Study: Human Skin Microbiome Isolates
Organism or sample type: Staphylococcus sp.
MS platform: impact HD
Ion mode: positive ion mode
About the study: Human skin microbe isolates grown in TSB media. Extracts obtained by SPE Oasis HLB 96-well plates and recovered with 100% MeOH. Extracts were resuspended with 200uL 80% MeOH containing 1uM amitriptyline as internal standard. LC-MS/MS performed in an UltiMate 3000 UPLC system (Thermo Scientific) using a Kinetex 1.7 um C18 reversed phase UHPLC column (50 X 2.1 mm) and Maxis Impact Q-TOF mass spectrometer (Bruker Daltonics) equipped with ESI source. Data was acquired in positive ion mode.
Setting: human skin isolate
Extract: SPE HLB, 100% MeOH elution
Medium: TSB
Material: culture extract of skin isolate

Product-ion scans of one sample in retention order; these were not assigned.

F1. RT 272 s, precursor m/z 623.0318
287.9367:4 289.9323:6 290.9169:4 311.9373:4 331.9443:12 351.9518:9 353.9477:5 393.9639:22 413.9706:12 415.9666:13 455.9826:20 457.9783:6 475.9896:21 477.9855:35 540.0037:100 541.0070:9 558.0150:33 623.0316:86

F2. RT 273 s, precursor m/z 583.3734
119.0620:10 131.0631:8 133.0793:6 136.0907:17 143.0640:8 145.0801:11 155.0652:7 157.0812:15 159.0966:7 164.0876:11 169.0819:11 171.0983:7 182.0994:100 183.1014:20 197.1151:7 209.1163:12 211.0957:7 211.1319:16 223.1330:10 225.1487:23 234.0980:11 235.1333:10 251.1291:12 253.1456:42 254.1482:11 270.1728:9 384.2464:8 437.1881:12

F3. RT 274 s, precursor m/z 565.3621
70.0361:10 119.0619:12 131.0637:13 136.0910:18 143.0634:14 145.0798:18 147.0960:9 155.0658:14 157.0811:20 159.0961:9 164.0884:11 169.0826:14 182.0992:100 183.1011:23 209.1159:15 211.1326:17 223.1327:18 225.1482:21 234.0980:19 235.1339:16 251.1294:25 253.1454:46 254.1460:11 260.1142:11 270.1725:13 451.2907:12 563.3501:13 565.3609:11

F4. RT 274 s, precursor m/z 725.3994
70.0363:16 84.0167:8 86.0696:14 101.0457:10 102.0303:24 115.0630:52 136.0540:64 141.0805:10 198.1053:13 226.1038:74 227.1065:8 231.0831:14 240.2183:22 244.1141:9 249.1481:12 342.2543:20 352.2383:9 370.2512:32 371.2523:8 389.1749:10 437.1879:100 438.1908:43 439.1956:11 484.3405:8 540.7697:19 541.2712:16 620.3105:8 725.3965:27

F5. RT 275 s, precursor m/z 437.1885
110.0466:1 303.1095:3 375.1924:2 397.1740:32 398.1773:9 415.1852:7 416.1884:2 437.1878:100

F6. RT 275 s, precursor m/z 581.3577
119.0619:8 131.0630:8 136.0901:16 143.0637:11 145.0799:12 147.0959:8 155.0646:6 157.0809:12 162.0710:6 164.0871:12 169.0812:8 171.0983:9 181.0824:9 182.0994:100 183.1016:17 195.1003:7 197.1147:6 209.1165:18 211.1317:8 223.1330:25 224.1368:6 225.1485:9 234.0983:10 251.1300:27 252.1319:9 253.1447:17 268.1561:7 432.2479:12

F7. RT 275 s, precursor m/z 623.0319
269.9254:4 287.9370:4 289.9326:7 290.9176:5 291.9282:4 299.2468:5 331.9448:12 351.9519:9 353.9471:5 373.9568:5 393.9641:23 395.9594:4 413.9707:15 415.9660:14 455.9826:21 457.9794:6 475.9893:22 477.9850:38 540.0037:100 541.0056:9 558.0148:34 623.0316:92

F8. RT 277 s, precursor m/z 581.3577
119.0629:8 131.0621:8 133.0791:10 136.0904:17 143.0642:13 145.0798:15 147.0964:9 155.0659:9 157.0815:14 162.0720:8 164.0883:10 169.0822:9 171.0979:11 181.0827:9 182.0996:100 183.1015:20 209.1163:16 211.1300:8 223.1337:24 224.1360:8 225.1488:19 234.0976:9 251.1291:30 253.1449:28 375.1914:8 432.2494:10 485.2993:35 486.3029:12

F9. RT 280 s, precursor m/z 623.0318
125.9683:4 269.9245:5 289.9315:7 291.9289:4 329.9492:4 331.9447:13 333.9396:4 351.9519:9 353.9476:4 373.9561:5 393.9644:23 395.9604:5 413.9711:14 415.9669:13 455.9837:19 457.9793:6 475.9896:22 477.9855:39 540.0040:100 541.0065:10 558.0155:31 623.0316:88

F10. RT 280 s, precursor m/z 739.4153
70.0358:17 84.0170:9 102.0298:33 115.0630:53 136.0535:26 169.1144:8 198.1073:22 226.1031:100 227.1061:18 231.0833:22 240.2181:24 249.1460:9 299.2460:10 342.2531:28 370.2515:32 371.2541:10 389.1760:13 484.3341:10 554.7823:26 555.2869:24 555.7888:9 575.3335:8 620.3088:10 637.3292:10 644.0115:21 725.4094:10 730.9080:10 739.4152:19

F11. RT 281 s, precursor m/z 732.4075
70.0364:14 84.0172:12 86.0694:14 102.0300:40 115.0628:77 136.0542:79 198.1071:22 226.1038:100 227.1061:16 231.0830:21 249.1461:18 254.2348:35 297.1447:12 302.1243:12 356.2714:33 384.2680:65 385.2711:15 389.1753:20 498.3514:13 540.7687:30 541.2689:22 579.2769:12 581.8426:13 620.3056:12 723.4010:14 723.9008:20 724.3992:12 732.4066:47

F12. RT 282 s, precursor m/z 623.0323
125.9694:4 269.9255:6 287.9362:5 289.9317:7 290.9156:4 291.9286:4 331.9444:13 333.9399:5 351.9514:9 353.9478:5 373.9580:4 393.9639:25 395.9601:4 413.9707:15 415.9669:14 455.9833:21 457.9792:7 475.9905:23 477.9857:40 540.0039:100 541.0060:10 558.0153:32 623.0309:92

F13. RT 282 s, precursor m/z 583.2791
182.1005:5 441.3084:11 442.3116:4 485.2993:100 486.3018:40 487.3051:8 558.0153:4

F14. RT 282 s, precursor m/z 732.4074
70.0363:20 84.0172:14 86.0698:15 102.0298:41 115.0628:83 136.0540:88 141.0809:12 169.0785:11 198.1072:22 226.1039:100 227.1066:14 231.0825:19 249.1463:19 254.2347:37 302.1228:11 356.2711:29 384.2675:57 385.2702:14 389.1759:18 498.3510:11 540.7692:24 541.2714:16 581.8391:11 620.3076:12 723.4012:13 723.8995:19 724.3998:13 732.4071:44

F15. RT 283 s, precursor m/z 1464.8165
115.0618:1 226.1049:1 389.1754:1 938.4678:1 948.4564:1 949.4435:2 950.4431:1 966.4644:13 967.4622:6 968.4690:2 1063.5135:1 1080.5437:3 1081.5507:2 1435.8149:1 1436.8300:1 1437.8257:1 1445.8043:3 1446.8036:3 1447.7943:2 1448.8038:1 1464.8165:100

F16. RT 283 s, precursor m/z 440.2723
154.9906:4 268.2515:16 299.2475:100 300.2511:23 437.1896:6 438.1920:6

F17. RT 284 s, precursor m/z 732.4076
70.0359:20 84.0179:11 86.0701:15 102.0298:47 115.0628:81 136.0540:90 141.0801:14 198.1069:21 226.1036:100 227.1063:13 231.0827:18 247.0950:10 249.1466:16 254.2346:36 297.1468:11 302.1244:17 356.2710:29 384.2675:59 385.2701:11 389.1736:17 498.3498:11 540.7692:23 541.2705:16 582.3441:10 620.3088:10 723.4001:14 723.9032:16 732.4076:32

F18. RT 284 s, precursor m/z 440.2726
95.0603:5 105.0457:6 110.0474:7 123.0947:4 133.0775:5 143.0637:4 145.0797:7 154.9902:6 157.0790:5 183.0988:4 197.1152:4 229.1392:6 268.2494:17 269.2549:4 299.2476:100 300.2513:26 438.1900:8

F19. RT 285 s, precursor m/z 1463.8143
115.0630:1 155.0496:1 258.2145:1 485.3078:1 751.3691:1 751.8938:1 752.3945:1 752.8734:1 952.4470:1 966.4651:4 967.4671:2 968.4749:1 1081.5544:1 1445.7751:1 1446.8030:1 1447.8080:1 1461.7982:1 1463.8132:100

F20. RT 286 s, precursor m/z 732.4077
70.0364:24 84.0172:13 86.0693:18 101.0456:13 102.0297:40 115.0631:89 136.0538:86 141.0808:12 169.0774:11 198.1068:19 226.1041:100 227.1069:15 231.0825:21 237.2079:10 249.1473:20 254.2327:32 297.1443:17 302.1248:12 356.2696:23 384.2664:47 389.1750:19 540.7681:19 541.2687:15 620.3058:10 622.0293:12 644.0099:19 723.9003:15 732.4063:29

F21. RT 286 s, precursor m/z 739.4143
86.0698:14 102.0298:45 115.0628:74 136.0539:62 198.1063:19 226.1039:100 227.1060:13 231.0845:19 247.0956:10 249.1460:15 254.2363:18 268.2493:16 356.2715:13 370.2868:15 384.2677:23 389.1735:22 398.2841:33 399.2863:12 523.2520:9 540.7678:15 541.2709:16 548.2761:10 579.2766:10 644.0129:13 725.9189:10 730.4139:13 730.9048:16 739.4153:34

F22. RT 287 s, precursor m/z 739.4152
70.0362:19 84.0170:13 86.0697:17 101.0456:11 102.0301:40 115.0628:80 136.0540:77 198.1068:21 226.1040:100 227.1067:14 231.0830:17 249.1462:18 268.2511:33 297.1449:11 302.1238:11 370.2864:29 389.1755:16 398.2835:54 399.2869:14 512.3646:10 540.7682:27 541.2701:20 579.2769:10 620.3096:12 730.4094:13 730.9093:20 731.4083:14 739.4139:46

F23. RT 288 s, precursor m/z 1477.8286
758.3846:1 758.8889:1 966.4595:3 967.4636:2 968.4670:1 1080.5430:1 1081.5542:1 1464.7987:1 1477.8280:100

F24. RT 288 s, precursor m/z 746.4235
70.0360:10 84.0173:8 86.0689:8 102.0297:35 115.0626:51 136.0539:35 198.1069:25 226.1039:100 227.1061:13 231.0830:17 249.1462:8 254.2342:26 330.1562:8 356.2714:25 384.2670:45 385.2718:13 389.1748:17 546.2765:8 554.7837:31 555.2863:20 555.7876:11 620.3096:11 637.3338:8 732.4202:9 732.9250:9 737.4133:11 737.9160:14 746.4224:32

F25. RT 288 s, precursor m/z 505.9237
70.0359:35 83.0584:27 84.0167:86 86.0715:30 102.0298:100 115.0627:65 136.0539:97 155.0648:24 217.1178:24 299.2453:31 337.2169:23 410.1465:27 421.6601:24 432.1578:25 432.6628:30 450.1770:25 458.1815:23 458.6731:30 467.1864:49 467.6884:37 472.6821:24 480.6896:53 481.1865:27 488.7082:25 489.2002:23 502.7027:41 503.2002:25 503.3245:49

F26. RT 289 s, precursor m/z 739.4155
70.0364:19 84.0172:13 86.0696:18 101.0461:9 102.0298:41 115.0629:83 136.0540:79 141.0813:10 169.0781:9 198.1070:21 226.1040:100 227.1071:13 231.0835:20 249.1463:15 268.2508:34 297.1437:9 302.1241:13 370.2879:29 380.2729:10 389.1754:15 398.2833:48 399.2862:15 540.7682:22 541.2709:17 620.3058:11 730.4077:12 730.9089:17 739.4139:33

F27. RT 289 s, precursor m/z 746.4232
70.0361:15 84.0172:9 102.0298:28 115.0630:51 136.0538:35 198.1075:23 226.1036:100 227.1078:13 231.0829:18 249.1468:9 254.2346:23 356.2716:24 384.2676:41 385.2710:11 389.1754:19 554.7839:31 555.2851:22 555.7905:10 581.8395:10 582.3415:9 620.3097:9 637.3351:9 732.4238:10 732.9271:11 737.4169:9 737.9149:12 738.4129:9 746.4206:32

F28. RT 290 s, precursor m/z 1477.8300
485.2975:1 486.3012:1 583.2796:2 584.2770:1 599.2499:1 758.3937:1 765.3864:1 966.4645:3 967.4621:1 968.4614:1 994.4930:1 1061.5535:1 1080.5294:1 1081.5535:1 1459.8240:1 1460.8000:1 1461.8120:1 1463.8168:1 1464.8275:1 1477.8276:100

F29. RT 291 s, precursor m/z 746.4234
70.0362:21 84.0169:10 86.0689:10 102.0301:30 115.0628:63 136.0541:43 198.1069:26 226.1041:100 227.1065:16 231.0825:18 247.0947:8 249.1475:10 254.2349:24 356.2717:21 384.2678:36 385.2703:8 389.1755:18 554.7841:20 555.2866:18 581.8397:11 620.3098:9 637.3345:8 696.8860:8 732.4258:10 732.9276:9 737.9167:9 738.4172:8 746.4243:24

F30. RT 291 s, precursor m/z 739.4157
70.0358:18 84.0177:15 86.0695:19 102.0297:43 115.0626:77 136.0537:76 169.0794:12 198.1063:20 226.1037:100 227.1071:15 231.0842:16 247.0936:12 249.1456:13 268.2518:36 297.1452:13 302.1240:14 370.2887:26 380.2707:11 389.1737:16 398.2833:49 399.2869:15 540.7693:24 541.2734:16 588.8480:10 644.0090:12 730.9086:12 731.4026:10 739.4148:21

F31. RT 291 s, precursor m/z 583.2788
441.3091:7 467.2886:4 483.2815:11 485.2978:100 486.3022:39 487.3078:6

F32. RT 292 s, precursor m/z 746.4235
70.0360:12 86.0693:10 102.0297:29 115.0626:47 136.0538:44 198.1079:24 226.1036:100 227.1064:16 231.0830:22 249.1440:9 254.2336:18 268.2519:19 356.2700:19 370.2847:16 384.2669:25 389.1748:22 398.2818:22 547.7766:9 548.2783:9 554.7859:23 555.2844:15 620.3090:8 637.3378:8 732.4170:8 737.4132:8 737.9150:15 738.4145:8 746.4210:29

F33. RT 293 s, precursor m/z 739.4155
70.0368:33 84.0180:27 86.0691:22 102.0294:46 115.0627:91 136.0540:86 141.0795:18 198.1070:30 226.1044:100 227.1055:25 231.0820:22 244.1128:16 268.2496:38 269.2505:16 274.0725:23 297.1462:21 359.1653:17 370.2864:38 380.2714:18 387.1639:30 389.1758:19 398.2843:51 399.2843:20 540.7682:28 541.2695:21 644.0107:37 730.9067:17 739.4107:38

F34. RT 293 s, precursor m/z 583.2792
129.0796:6 182.0988:6 211.1299:5 263.1245:8 441.3045:10 483.2832:32 484.2885:9 485.2985:100 486.3032:37 487.3058:5 558.0096:10

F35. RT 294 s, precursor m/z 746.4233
70.0359:23 84.0178:12 86.0697:18 102.0294:35 115.0626:59 136.0544:43 198.1085:20 203.0858:9 226.1035:100 227.1076:10 231.0835:17 247.0933:10 249.1474:9 254.2363:15 268.2494:18 356.2711:11 370.2881:15 384.2692:15 389.1755:17 398.2833:21 547.7755:8 548.2743:10 554.7846:11 555.2844:8 555.7820:8 620.3153:11 738.4077:8 746.4174:15

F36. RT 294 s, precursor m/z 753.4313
70.0357:10 102.0301:28 115.0629:58 136.0536:34 198.1066:24 226.1033:100 227.1050:14 231.0830:18 249.1466:9 268.2512:24 370.2874:23 389.1753:19 398.2843:45 399.2876:12 546.2771:8 554.7853:35 555.2851:26 555.7875:10 588.8494:12 589.3456:8 620.3066:11 637.3334:10 739.4320:11 739.9365:10 744.4240:11 744.9232:12 745.4249:8 753.4304:28

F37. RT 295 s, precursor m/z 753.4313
70.0361:13 84.0170:9 86.0693:10 102.0299:28 115.0628:56 136.0539:36 198.1068:24 226.1038:100 227.1060:12 231.0833:18 249.1460:9 268.2514:24 330.1578:7 370.2874:21 389.1748:19 398.2841:36 399.2871:10 554.7850:24 555.2869:23 555.7891:8 588.8493:10 620.3083:11 637.3367:9 703.8937:8 739.4348:9 739.9356:10 744.9251:9 753.4304:23

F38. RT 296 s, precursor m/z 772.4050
70.0363:4 102.0279:4 115.0612:6 155.0638:4 198.1116:4 226.1039:5 244.1169:4 268.1193:5 517.2227:5 551.7480:4 552.2509:7 552.7476:6 573.7579:6 574.2579:5 651.2828:4 660.2947:3 741.3842:9 741.8790:6 750.3882:15 750.8956:8 751.3937:7 751.8977:6 758.4066:6 763.3989:6 763.9077:4 764.4116:6 770.8794:4 772.4039:100

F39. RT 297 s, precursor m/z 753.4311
70.0367:18 84.0175:10 86.0695:10 102.0304:41 115.0628:68 136.0540:35 198.1069:29 203.0861:8 226.1036:100 227.1050:11 231.0830:25 247.0936:8 249.1471:12 268.2519:33 330.1562:10 370.2876:20 380.2728:11 389.1747:20 398.2827:43 399.2888:13 546.2756:8 554.7855:23 555.2852:18 588.8486:11 620.3121:10 739.9372:9 744.9238:9 753.4297:22

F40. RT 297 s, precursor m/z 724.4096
70.0360:16 84.0171:12 86.0692:16 101.0449:10 102.0296:45 115.0624:100 136.0537:78 141.0810:14 169.0778:8 198.1064:21 226.1036:96 227.1074:11 231.0834:16 247.0921:8 249.1464:18 297.1473:9 302.1245:9 340.2747:9 368.2722:48 369.2744:14 389.1762:14 482.3582:9 523.2511:10 540.7729:13 541.2735:13 579.2725:10 620.3101:10 724.4034:19

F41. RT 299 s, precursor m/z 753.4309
70.0363:19 84.0173:17 86.0693:13 102.0299:40 115.0625:75 136.0538:48 169.1169:8 198.1080:28 226.1032:100 227.1049:17 231.0816:18 249.1488:10 263.1250:9 268.2523:24 360.1818:12 370.2860:26 371.2879:10 380.2719:9 389.1760:20 398.2834:41 399.2925:16 554.7835:20 555.2856:22 620.3043:10 637.3356:11 720.4025:10 744.9242:9 753.4267:28

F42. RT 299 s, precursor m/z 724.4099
70.0353:21 84.0165:12 86.0686:21 102.0308:39 115.0628:100 136.0536:87 141.0818:15 169.0784:14 198.1064:21 226.1034:81 227.1069:13 231.0817:16 244.1161:12 247.0937:17 249.1460:22 263.1274:10 302.1241:14 340.2743:11 368.2707:35 369.2773:10 389.1731:25 482.3538:13 532.2659:14 540.7684:23 637.3399:14 710.4072:13 710.9109:11 724.4036:21

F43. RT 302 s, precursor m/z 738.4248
70.0361:13 84.0180:12 86.0679:7 102.0299:34 115.0630:73 136.0538:39 198.1070:29 226.1039:100 227.1063:10 229.1029:9 231.0836:23 249.1443:9 340.2740:10 368.2721:37 369.2780:9 389.1772:14 482.3526:9 554.7871:21 555.2855:20 574.3403:7 620.3076:8 637.3324:14 644.0117:59 689.3858:7 724.9235:7 729.4139:7 729.9247:9 738.4235:22

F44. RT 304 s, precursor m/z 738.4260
70.0365:22 86.0693:15 102.0293:36 115.0112:8 115.0626:81 136.0541:46 169.1142:15 198.1079:42 203.0859:8 226.1041:100 227.1058:10 231.0835:16 249.1459:12 263.1253:10 340.2754:11 368.2718:44 369.2753:10 389.1728:19 554.7887:22 555.2884:15 574.3374:8 620.3065:9 637.3353:9 638.3354:10 644.0095:47 688.8940:10 724.4150:8 738.4244:18

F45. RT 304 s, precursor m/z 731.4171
70.0373:26 84.0182:17 86.0701:20 101.0460:12 102.0288:29 115.0629:100 136.0539:57 148.9901:12 169.0774:13 198.1050:19 226.1032:96 227.1047:15 231.0817:13 247.0934:12 249.1456:19 377.0105:11 382.2880:37 383.2968:15 412.2180:13 496.3697:15 532.2610:16 540.7718:21 541.2583:18 580.8547:12 622.0256:34 637.3428:13 644.0114:43 731.4155:29

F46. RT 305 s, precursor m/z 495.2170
77.0112:4 105.0088:98 106.0123:7 129.0820:4 195.0676:6 211.0627:16 373.1746:8 437.1802:4 439.1527:20 440.1544:5 479.2118:4 495.2170:100

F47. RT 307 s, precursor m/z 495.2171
105.0087:100 106.0120:9 211.0652:15 373.1740:11 439.1519:15 440.1559:6 478.2153:5 495.2160:100

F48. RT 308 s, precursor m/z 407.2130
70.0354:5 110.0482:5 130.9785:7 146.9522:5 164.9644:4 205.0825:4 213.0717:5 217.1065:6 363.1836:23 364.1868:7 365.1949:4 405.2047:5 405.2466:6 405.2883:6 407.2116:100

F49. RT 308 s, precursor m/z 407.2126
110.0450:7 120.0574:6 129.0790:9 130.0409:6 143.0703:5 148.9909:7 197.1128:9 211.1249:7 213.0711:9 217.1102:6 363.1876:31 405.2537:24 407.2122:100

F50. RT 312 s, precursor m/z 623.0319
125.9689:5 269.9247:5 287.9362:4 289.9322:8 290.9160:5 291.9283:4 311.9383:4 329.9490:5 331.9450:14 333.9406:5 351.9529:9 353.9468:5 373.9563:5 393.9647:24 395.9608:4 413.9714:16 415.9660:15 455.9834:23 457.9783:6 475.9902:25 477.9859:39 478.9818:4 540.0041:100 541.0060:11 558.0152:33 623.0317:81

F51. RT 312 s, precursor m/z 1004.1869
120.0596:5 212.0864:20 213.0839:5 247.0900:6 327.1222:14 344.0807:9 344.1479:100 345.1516:18 358.2037:8 362.0928:13 363.0973:4 509.1660:17 510.1687:7 608.2358:9 609.2365:5 644.2645:5 645.2619:7 1004.1942:15
